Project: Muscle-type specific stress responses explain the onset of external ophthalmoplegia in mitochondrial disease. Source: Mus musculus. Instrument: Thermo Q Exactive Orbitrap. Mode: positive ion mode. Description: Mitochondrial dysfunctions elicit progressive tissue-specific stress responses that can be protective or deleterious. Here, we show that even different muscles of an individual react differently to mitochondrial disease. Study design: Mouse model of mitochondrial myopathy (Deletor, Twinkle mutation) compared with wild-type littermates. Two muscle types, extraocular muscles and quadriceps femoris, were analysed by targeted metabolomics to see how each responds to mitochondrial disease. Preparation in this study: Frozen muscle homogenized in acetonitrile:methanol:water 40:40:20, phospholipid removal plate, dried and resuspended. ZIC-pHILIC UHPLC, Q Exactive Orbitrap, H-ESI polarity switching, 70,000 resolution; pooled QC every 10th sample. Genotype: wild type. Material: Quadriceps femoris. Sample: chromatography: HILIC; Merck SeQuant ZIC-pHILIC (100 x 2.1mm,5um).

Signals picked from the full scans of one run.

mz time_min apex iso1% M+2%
369.170 2.04 4.6e5 - -
251.164 2.04 4.5e5 - -
351.215 2.04 4.5e5 - -
362.759 2.04 4.4e5 - -
281.102 2.04 4.3e5 - -
299.185 2.04 4.3e5 - -
323.185 2.04 4.1e5 - -
161.096 2.04 3.9e5 - -
318.228 2.04 3.9e5 - -
310.223 2.04 3.6e5 - -
379.248 2.04 3.5e5 - -
316.231 2.04 3.4e5 - -
310.238 2.04 3.4e5 - -
322.201 2.04 3.4e5 - -
292.191 2.04 3.2e5 - -
376.233 2.04 3.0e5 - -
312.253 2.04 3.0e5 - -
278.212 2.04 2.9e5 - -
272.186 2.06 7.9e5 - -
289.180 2.06 7.2e5 - -
283.190 2.06 7.2e5 - -
332.207 2.06 6.5e5 - -
274.165 2.06 6.3e5 - -
185.081 2.06 5.8e5 - -
280.176 2.06 5.4e5 - -
304.212 2.06 5.3e5 - -
118.065 2.06 5.0e5 - -
384.295 2.06 4.9e5 - -
294.191 2.06 4.7e5 - -
295.152 2.06 4.5e5 - -
314.233 2.06 4.2e5 - -
338.232 2.06 4.2e5 - -
259.190 2.06 3.7e5 - -
175.148 2.06 3.2e5 - -
445.233 2.06 3.2e5 - -
287.164 2.06 3.1e5 - -
308.185 2.06 2.9e5 - -
82.053 2.08 2.6e6 - -
249.148 2.08 2.2e6 17 -
249.112 2.08 2.1e6 17 -
309.170 2.08 1.9e6 - -
231.123 2.08 1.4e6 - -
213.149 2.08 1.4e6 - -
248.149 2.08 1.3e6 - -
233.138 2.08 1.2e6 - -
121.065 2.08 1.1e6 - -
255.159 2.08 9.8e5 - -
241.180 2.08 8.2e5 - -
258.170 2.08 6.1e5 - -
360.238 2.08 6.1e5 - -
258.207 2.08 5.2e5 - -
331.175 2.08 4.3e5 - -
278.175 2.08 4.1e5 - -
247.154 2.08 4.1e5 - -
404.178 2.08 3.9e5 - -
119.049 2.08 3.7e5 - -
277.164 2.08 3.6e5 - -
263.164 2.08 3.5e5 - -
95.085 2.08 3.5e5 - -
250.165 2.08 3.4e5 - -
233.157 2.08 3.3e5 - -
285.170 2.08 2.8e5 - -
318.191 2.10 1.8e6 - -
243.159 2.10 1.3e6 - -
225.149 2.10 1.3e6 - -
244.186 2.10 1.2e6 - -
433.242 2.10 1.1e6 - -
272.258 2.10 1.1e6 - -
239.128 2.10 1.1e6 - -
410.166 2.10 1.1e6 - -
209.154 2.10 9.7e5 - -
323.147 2.10 9.3e5 - -
262.165 2.10 8.9e5 - -
211.169 2.10 8.8e5 - -
286.201 2.10 8.5e5 - -
334.186 2.10 7.9e5 - -
263.149 2.10 7.3e5 - -
281.174 2.10 7.0e5 - -
353.157 2.10 6.7e5 - -
267.159 2.10 6.2e5 - -
306.191 2.10 6.2e5 - -
306.206 2.10 6.0e5 - -
253.143 2.10 6.0e5 - -
247.133 2.10 6.0e5 - -
232.118 2.10 5.8e5 - -
231.138 2.10 5.3e5 - -
243.123 2.10 5.3e5 - -
223.169 2.10 5.1e5 - -
205.159 2.10 5.0e5 - -
237.185 2.10 5.0e5 - -
271.153 2.10 4.6e5 - -
362.217 2.10 4.5e5 - -
268.126 2.10 4.4e5 - -
320.171 2.10 4.4e5 - -
255.121 2.10 4.4e5 - -
217.144 2.10 4.3e5 - -
280.191 2.10 4.3e5 - -
296.186 2.10 4.3e5 - -
305.173 2.10 4.1e5 - -
276.217 2.10 4.1e5 - -
256.227 2.10 4.0e5 - -
324.253 2.10 3.7e5 - -
147.080 2.10 3.5e5 - -
331.152 2.10 3.5e5 - -
294.206 2.10 3.5e5 - -
264.159 2.10 3.3e5 - -
390.212 2.10 3.1e5 - -
297.169 2.10 3.1e5 - -
485.309 2.10 2.9e5 - -
254.212 2.10 2.5e5 - -
244.227 2.12 2.4e6 14 -
177.127 2.12 2.0e6 - -
199.133 2.12 1.8e6 - -
309.227 2.12 1.8e6 - -
273.110 2.12 1.7e6 - -
230.212 2.12 1.7e6 - -
200.201 2.12 1.4e6 - -
221.117 2.12 1.4e6 - -
266.139 2.12 1.2e6 - -
191.143 2.12 1.2e6 - -
216.160 2.12 1.2e6 - -
229.107 2.12 9.6e5 - -
195.138 2.12 9.4e5 - -
203.128 2.12 8.0e5 - -
197.154 2.12 7.5e5 - -
151.075 2.12 6.7e5 - -
204.105 2.12 5.8e5 - -
189.128 2.12 5.4e5 - -
310.201 2.12 5.3e5 - -
362.181 2.12 4.9e5 - -
193.159 2.12 4.7e5 - -
123.081 2.12 4.3e5 - -
171.065 2.12 4.3e5 - -
249.170 2.12 4.2e5 - -
231.159 2.12 4.0e5 - -
299.147 2.12 3.8e5 - -
185.154 2.12 3.3e5 - -
226.217 2.12 3.2e5 - -
283.153 2.12 2.8e5 - -
185.118 2.14 1.7e6 - -
236.165 2.14 1.3e6 - -
326.254 2.14 1.2e6 - -
137.060 2.14 1.1e6 - -
181.122 2.14 1.1e6 - -
371.168 2.14 9.5e5 - -
130.159 2.14 8.3e5 - -
213.112 2.14 8.2e5 - -
201.149 2.14 7.4e5 - -
332.170 2.14 6.4e5 - -
163.105 2.14 6.4e5 - -
224.186 2.14 5.4e5 - -
235.169 2.14 5.3e5 - -
292.175 2.14 5.1e5 - -
349.186 2.14 4.4e5 - -
284.186 2.14 4.2e5 - -
310.173 2.14 4.0e5 - -
242.212 2.14 3.7e5 - -
324.216 2.14 3.7e5 - -
215.091 2.14 3.7e5 - -
350.217 2.14 3.6e5 - -
247.093 2.14 3.3e5 - -
238.217 2.14 3.3e5 - -
403.280 2.14 3.3e5 - -
199.169 2.14 3.0e5 - -
163.075 2.14 2.9e5 - -
199.181 2.14 2.6e5 - -
268.191 2.16 2.2e6 20 -
187.097 2.16 2.2e6 - -
273.168 2.16 1.8e6 - -
217.122 2.16 1.8e6 - -
219.138 2.16 1.7e6 - -
250.178 2.16 1.5e6 - -
520.333 2.16 1.5e6 25 -
366.212 2.16 1.3e6 - -
227.164 2.16 1.3e6 - -
304.176 2.16 1.2e6 - -
205.122 2.16 1.2e6 - -
227.128 2.16 1.2e6 - -
346.223 2.16 1.0e6 - -
290.160 2.16 1.0e6 - -
107.049 2.16 9.3e5 - -
237.149 2.16 9.2e5 - -
207.159 2.16 9.1e5 - -
221.154 2.16 8.5e5 - -
564.359 2.16 8.1e5 - -
183.138 2.16 7.6e5 - -
225.112 2.16 7.0e5 - -
608.385 2.16 6.5e5 - -
331.209 2.16 6.3e5 - -
300.217 2.16 6.3e5 - -
291.157 2.16 6.2e5 - -
288.181 2.16 5.5e5 - -
256.154 2.16 5.1e5 - -
306.155 2.16 4.8e5 - -
274.142 2.16 4.7e5 - -
230.139 2.16 4.6e5 - -
219.123 2.16 4.6e5 - -
268.212 2.16 4.5e5 - -
376.190 2.16 4.4e5 - -
264.181 2.16 4.3e5 - -
